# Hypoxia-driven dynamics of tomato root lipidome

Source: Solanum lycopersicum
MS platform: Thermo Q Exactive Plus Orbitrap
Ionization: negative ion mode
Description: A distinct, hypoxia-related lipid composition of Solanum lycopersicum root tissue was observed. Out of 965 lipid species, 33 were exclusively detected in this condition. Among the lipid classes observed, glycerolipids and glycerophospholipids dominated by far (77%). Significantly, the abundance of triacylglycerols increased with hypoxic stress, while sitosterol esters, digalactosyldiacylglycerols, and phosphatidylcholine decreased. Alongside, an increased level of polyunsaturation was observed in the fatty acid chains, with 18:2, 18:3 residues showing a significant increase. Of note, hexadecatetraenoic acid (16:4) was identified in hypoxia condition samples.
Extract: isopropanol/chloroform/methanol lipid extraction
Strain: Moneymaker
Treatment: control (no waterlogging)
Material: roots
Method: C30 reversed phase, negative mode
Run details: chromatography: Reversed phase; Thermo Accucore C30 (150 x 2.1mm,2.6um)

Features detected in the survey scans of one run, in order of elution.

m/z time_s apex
481.1117 54 4.9e5
358.1297 54 4.8e5
226.9960 54 4.8e5
230.8995 54 4.2e5
296.8902 54 4.2e5
254.9055 54 4.1e5
355.1024 54 3.4e5
261.1343 54 3.0e5
358.0827 54 2.5e5
322.8929 54 2.5e5
162.9114 54 2.5e5
391.0801 54 2.4e5
407.1559 54 2.4e5
469.1933 54 2.4e5
348.0537 54 2.2e5
186.1127 54 2.2e5
384.9354 54 2.1e5
244.8766 54 2.0e5
120.9263 54 2.0e5
129.9744 54 1.8e5
111.0073 54 1.8e5
186.9174 54 1.7e5
312.8643 54 1.7e5
449.1451 54 1.6e5
256.9027 54 1.6e5
246.8737 54 1.5e5
439.1165 54 1.4e5
391.1615 54 1.4e5
237.0249 54 1.4e5
204.0507 54 1.3e5
313.1420 54 1.2e5
152.9948 54 1.2e5
383.1475 54 1.2e5
365.1372 54 1.2e5
431.2286 54 1.2e5
295.0246 54 1.2e5
345.0746 54 1.1e5
397.1266 54 1.1e5
299.0903 54 1.1e5
270.0558 54 1.0e5
158.9110 54 9.7e4
437.1578 54 9.6e4
431.1920 54 9.6e4
324.8901 54 9.5e4
461.1627 54 9.5e4
400.9090 54 8.9e4
226.0119 54 8.8e4
297.1109 54 8.6e4
401.1089 54 8.5e4
350.0507 54 8.0e4
188.9146 54 7.9e4
474.1770 54 7.2e4
321.1457 54 6.9e4
348.8957 54 6.7e4
270.8795 54 6.6e4
641.2503 54 6.5e4
374.1244 56 2.6e5
250.0567 56 2.2e5
228.9933 56 1.7e5
112.9896 56 1.1e5
447.1873 56 1.1e5
218.0300 56 9.3e4
381.1319 56 8.3e4
249.0612 56 7.2e4
357.1068 56 7.2e4
337.1506 58 4.3e5
327.1215 58 3.3e5
172.0241 58 1.8e5
117.0178 58 1.4e5
282.1134 58 1.3e5
375.1660 58 8.7e4
187.0603 58 8.6e4
200.1285 58 8.2e4
280.9083 58 8.2e4
296.0822 58 8.0e4
333.1930 58 7.9e4
232.0822 58 7.6e4
365.1816 58 7.0e4
426.1170 58 6.6e4
145.0495 59 4.4e5
181.0497 59 4.4e5
151.0389 59 4.3e5
147.0651 59 4.2e5
217.1076 59 4.2e5
177.0184 59 4.0e5
163.0237 59 3.5e5
167.0340 59 3.3e5
149.0232 59 2.9e5
214.1443 59 2.8e5
268.0594 59 2.6e5
227.0920 59 2.5e5
197.0812 59 2.5e5
301.0715 59 2.4e5
278.0880 59 2.3e5
410.0753 59 2.3e5
189.0761 59 2.1e5
112.9444 59 2.0e5
261.9141 59 2.0e5
379.1255 59 1.8e5
318.0618 59 1.7e5
239.1051 59 1.7e5
203.0918 59 1.7e5
201.0761 59 1.6e5
193.0498 59 1.5e5
231.0870 59 1.5e5
393.1771 59 1.3e5
235.0608 59 1.2e5
237.0764 59 1.1e5
315.1452 59 1.1e5
275.1501 59 1.1e5
198.0400 59 1.0e5
213.0762 59 1.0e5
417.2131 59 9.2e4
273.0979 59 9.0e4
143.0338 59 8.8e4
233.1026 59 8.8e4
183.0653 59 8.0e4
583.2608 59 7.5e4
265.1194 59 7.4e4
137.0343 59 7.3e4
401.1823 59 7.1e4
405.1389 59 6.8e4
175.0602 59 6.4e4
219.0869 59 6.3e4
164.0343 59 6.3e4
189.1124 61 5.3e5
347.0596 61 5.0e5
199.0969 61 5.0e5
159.0651 61 4.6e5
175.0966 61 4.5e5
171.0653 61 4.4e5
235.1700 61 4.1e5
269.1394 61 4.0e5
239.0922 61 4.0e5
307.1551 61 4.0e5
257.1030 61 3.7e5
117.0543 61 3.6e5
169.0860 61 3.5e5
213.1127 61 3.4e5
479.2136 61 3.1e5
287.1501 61 2.9e5
225.1128 61 2.9e5
183.1018 61 2.8e5
243.1236 61 2.8e5
215.0920 61 2.7e5
177.0548 61 2.7e5
157.0859 61 2.6e5
257.1394 61 2.3e5
161.0809 61 2.3e5
238.0717 61 2.2e5
497.2239 61 2.2e5
209.0814 61 2.0e5
181.0861 61 1.9e5
229.1077 61 1.9e5
165.0547 61 1.8e5
231.1233 61 1.8e5
283.1550 61 1.8e5
179.0341 61 1.8e5
227.0709 61 1.8e5
154.0135 61 1.7e5
163.0390 61 1.7e5
168.0292 61 1.7e5
313.1655 61 1.6e5
245.1392 61 1.6e5
143.0701 61 1.6e5
164.9465 61 1.6e5
165.0295 61 1.5e5
323.1862 61 1.4e5
195.0655 61 1.4e5
103.0386 61 1.4e5
301.1657 61 1.4e5
271.1551 61 1.4e5
167.1067 61 1.4e5
341.1967 61 1.4e5
513.1190 61 1.3e5
285.1342 61 1.3e5
285.1708 61 1.3e5
327.1814 61 1.3e5
155.0703 61 1.2e5
225.0553 61 1.2e5
179.0704 61 1.2e5
273.1343 61 1.2e5
343.2126 61 1.2e5
357.1920 61 1.1e5
122.0234 61 1.1e5
301.1292 61 1.1e5
287.0019 61 1.1e5
337.1297 61 1.1e5
205.0863 61 1.1e5
311.1502 61 1.1e5
271.1182 61 1.0e5
281.1396 61 1.0e5
207.0656 61 1.0e5
253.1080 61 1.0e5
311.1864 61 1.0e5
259.1186 61 1.0e5
279.1601 61 1.0e5
241.1079 61 9.8e4
301.2020 61 9.7e4
569.2445 61 9.4e4
245.1028 61 9.3e4
115.0386 61 9.2e4
273.1708 61 8.9e4
247.1185 61 8.8e4
493.2291 61 8.2e4
289.1292 61 8.2e4
611.2556 61 8.1e4
317.1605 61 8.1e4
291.1449 61 8.0e4
115.0750 61 8.0e4
267.1238 61 7.4e4
197.0197 61 7.2e4
303.0540 61 6.5e4
180.0293 61 6.3e4
195.1019 61 6.3e4
329.2333 62 5.2e5
227.1284 62 4.2e5
325.2019 62 4.0e5
241.1443 62 3.8e5
229.1441 62 3.2e5
303.1449 62 2.1e5
231.1598 62 2.0e5
297.1705 62 1.8e5
199.1332 62 1.6e5
255.1601 62 1.6e5
185.1174 62 1.5e5
217.1440 62 1.4e5
141.0908 62 1.2e5
135.0438 62 1.2e5
318.0423 62 9.6e4
259.1549 62 7.4e4
329.0864 62 7.3e4
245.1756 62 6.7e4
483.2452 64 4.4e5
251.0171 64 3.4e5
316.0255 64 3.0e5
152.0342 64 2.6e5
271.0283 64 2.4e5
220.9542 64 1.4e5
273.0440 64 1.2e5
272.0358 64 1.1e5
269.1758 64 1.1e5
135.0286 64 6.6e4
299.1499 66 1.8e5
239.0713 66 1.5e5
321.0071 66 1.4e5
366.0048 66 1.3e5
166.0499 66 1.0e5
193.0862 67 3.0e5
423.1635 67 1.7e5
795.2745 67 1.5e5
421.2082 67 1.3e5
209.1539 67 1.1e5
211.1333 67 9.5e4
387.2863 69 3.7e5
392.0933 69 3.5e5
223.1335 69 3.3e5
295.1549 69 3.0e5
329.1523 69 2.9e5
243.1600 69 2.3e5
318.1919 69 1.8e5
257.1756 69 1.7e5
329.1969 69 1.6e5
325.1656 69 1.6e5
361.1632 69 1.4e5
435.2233 69 1.2e5
146.9222 69 1.2e5
251.1325 69 1.2e5
285.2069 69 1.2e5
281.1756 69 1.2e5
287.2227 69 1.1e5
552.0757 69 9.7e4
571.2540 69 9.2e4
307.1913 69 9.0e4
283.1915 69 8.7e4
296.1506 69 8.1e4
213.1489 69 8.1e4
287.1863 69 7.6e4
171.9459 69 7.0e4
233.1389 69 6.8e4
553.0776 69 6.1e4
363.1153 70 4.7e5
201.1488 70 4.0e5
251.1649 70 3.6e5
234.8194 70 2.9e5
400.0417 70 2.9e5
333.1353 70 2.7e5
414.0757 70 2.4e5
571.3666 70 2.2e5
413.0779 70 2.2e5
195.1382 70 2.0e5
271.1913 70 1.8e5
207.1383 70 1.8e5
341.1603 70 1.4e5
451.1636 70 1.3e5
313.2385 70 1.3e5
357.2281 70 1.2e5
355.2125 70 1.2e5
329.1607 70 1.1e5
331.1493 70 1.0e5
360.2755 70 9.8e4
355.1763 70 8.5e4
439.0640 70 8.2e4
295.1914 70 8.1e4
511.0955 70 6.1e4
122.8968 72 3.2e5
194.0814 72 3.2e5
242.0820 72 1.8e5
239.0669 72 1.7e5
454.0174 72 1.4e5
456.0141 72 1.3e5
418.0406 72 1.1e5
134.8955 72 1.0e5
160.8407 72 9.7e4
215.1645 72 9.6e4
150.8883 72 8.9e4
158.9804 72 8.2e4
253.7936 72 7.5e4
249.1492 72 6.9e4
163.8392 74 4.3e5
135.8935 74 4.3e5
165.8362 74 3.3e5
207.8360 74 2.7e5
255.8220 74 2.6e5
179.8913 74 2.6e5
205.8389 74 2.6e5
257.8189 74 2.3e5
170.8322 74 2.0e5
323.8109 74 1.9e5
132.8988 74 1.9e5
277.8744 74 1.6e5
443.8232 74 1.6e5
168.8352 74 1.4e5
137.8905 74 1.3e5
288.0307 74 1.3e5
162.8379 74 1.2e5
445.8204 74 1.1e5
169.8330 74 1.1e5
428.0695 74 1.1e5
243.0326 74 1.0e5
293.1394 74 7.6e4
420.0372 74 6.7e4
209.8331 74 6.5e4
172.8292 74 6.0e4
293.8695 75 3.9e5
163.8962 75 1.5e5
181.8884 75 9.3e4
329.8459 75 6.6e4
215.8680 75 6.2e4
508.1794 77 1.3e5
440.1925 77 1.0e5
305.0485 78 1.8e5
112.9800 78 8.6e4
302.0462 80 5.2e5
394.0790 80 2.1e5
144.9161 80 1.2e5
258.0567 80 1.1e5
265.0052 80 7.3e4
277.1444 80 7.1e4
311.1686 82 4.7e5
201.8583 82 2.7e5
198.8636 82 1.2e5
100.9244 83 3.9e5
265.0112 83 8.6e4
415.8811 84 1.5e5
265.2875 84 9.9e4
481.2016 84 6.6e4
524.0479 84 6.3e4
257.0485 86 4.2e5
256.9061 86 3.1e5
350.0461 86 2.2e5
299.7761 86 1.8e5
197.8557 86 1.4e5
115.9149 86 1.3e5
401.8805 86 1.2e5
416.0233 86 1.0e5
315.7710 86 7.8e4
315.2539 86 7.8e4
358.8260 86 6.9e4
464.0233 86 6.5e4
287.9033 88 8.7e4
131.9143 89 5.0e5
101.9399 89 4.1e5
231.9312 89 4.0e5
190.9203 89 3.6e5
173.9252 89 2.8e5
146.9375 89 2.8e5
301.9038 89 1.9e5
101.9226 89 1.7e5
213.9180 89 1.7e5
249.9779 89 1.6e5
187.9257 89 1.5e5
353.2003 89 1.5e5
146.9300 89 1.4e5
119.9229 89 8.7e4
148.9378 89 8.3e4
336.8567 89 7.7e4
132.9146 89 7.1e4
403.8234 89 6.4e4
102.9400 89 6.4e4
